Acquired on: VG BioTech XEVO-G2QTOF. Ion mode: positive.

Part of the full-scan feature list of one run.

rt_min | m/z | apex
0.05 | 159.962 | 3.2e2
0.08 | 143.955 | 2.9e2
0.10 | 163.937 | 3.9e2
0.11 | 117.935 | 3.5e2
0.12 | 128.948 | 6.8e2
0.13 | 159.969 | 4.5e2
0.15 | 143.956 | 3.2e2
0.16 | 159.971 | 3.6e2
0.16 | 163.941 | 5.0e2
0.18 | 159.967 | 4.0e2
0.18 | 184.986 | 3.7e2
0.19 | 128.951 | 7.5e2
0.19 | 159.965 | 4.0e2
0.19 | 113.964 | 7.4e2
0.20 | 182.963 | 2.9e2
0.20 | 143.959 | 4.2e2
0.21 | 171.991 | 3.4e2
0.21 | 159.970 | 3.3e2
0.23 | 118.945 | 2.9e2
0.24 | 159.969 | 3.5e2
0.27 | 171.991 | 3.0e2
0.29 | 159.970 | 3.1e2
0.29 | 143.961 | 3.0e2
0.30 | 184.988 | 3.6e2
0.31 | 118.940 | 3.7e2
0.33 | 143.958 | 4.6e2
0.33 | 159.964 | 3.8e2
0.35 | 163.940 | 4.9e2
0.35 | 96.961 | 3.5e2
0.37 | 145.929 | 2.9e2
0.39 | 118.940 | 4.8e2
0.39 | 159.964 | 3.3e2
0.40 | 159.967 | 3.1e2
0.41 | 117.935 | 3.2e2
0.41 | 184.987 | 3.1e2
0.44 | 184.983 | 3.4e2
0.45 | 163.940 | 4.3e2
0.46 | 182.985 | 7.5e2
0.46 | 184.986 | 3.8e2
0.47 | 128.950 | 7.5e2
0.47 | 159.966 | 4.6e2
0.47 | 145.931 | 3.3e2
0.49 | 118.945 | 3.5e2
0.49 | 142.962 | 3.6e2
0.51 | 117.935 | 3.6e2
0.52 | 163.942 | 4.0e2
0.53 | 184.985 | 3.5e2
0.54 | 163.939 | 3.9e2
0.56 | 117.933 | 2.9e2
0.58 | 118.942 | 4.6e2
0.58 | 143.960 | 3.2e2
0.59 | 163.941 | 5.0e2
0.61 | 171.993 | 2.9e2
0.62 | 159.967 | 4.6e2
0.63 | 139.963 | 2.9e2
0.63 | 117.936 | 3.5e2
0.64 | 143.958 | 4.2e2
0.65 | 142.962 | 3.2e2
0.65 | 159.967 | 4.1e2
0.65 | 113.963 | 6.8e2
0.65 | 117.933 | 3.2e2
0.66 | 139.962 | 3.0e2
0.68 | 118.942 | 4.4e2
0.71 | 203.920 | 3.8e2
0.72 | 385.937 | 4.2e2
0.72 | 232.923 | 3.8e2
0.72 | 642.869 | 3.3e2
0.72 | 146.162 | 4.7e2
0.72 | 271.949 | 4.4e2
0.72 | 160.991 | 3.3e2
0.72 | 412.927 | 7.1e2
0.72 | 158.015 | 3.9e2
0.72 | 356.926 | 5.0e2
0.72 | 240.952 | 3.3e2
0.73 | 413.872 | 4.5e2
0.73 | 73.534 | 5.5e2
0.73 | 610.899 | 4.5e2
0.73 | 100.025 | 3.2e2
0.73 | 468.908 | 3.2e2
0.73 | 525.894 | 3.0e2
0.73 | 356.939 | 2.9e2
0.73 | 82.013 | 7.4e2
0.73 | 643.889 | 6.0e2
0.73 | 612.896 | 5.0e2
0.73 | 316.950 | 5.0e2
0.73 | 243.998 | 7.2e2
0.73 | 525.909 | 6.5e2
0.73 | 450.912 | 4.2e2
0.74 | 157.015 | 7.2e2
0.74 | 612.875 | 5.4e2
0.74 | 527.912 | 4.6e2
0.74 | 287.966 | 3.6e2
0.74 | 227.984 | 5.5e2
0.74 | 499.905 | 5.2e2
0.74 | 272.945 | 4.3e2
0.74 | 644.893 | 3.4e2
0.74 | 538.900 | 3.2e2
0.74 | 229.969 | 3.2e2
0.74 | 287.959 | 6.4e2
0.74 | 755.872 | 3.4e2
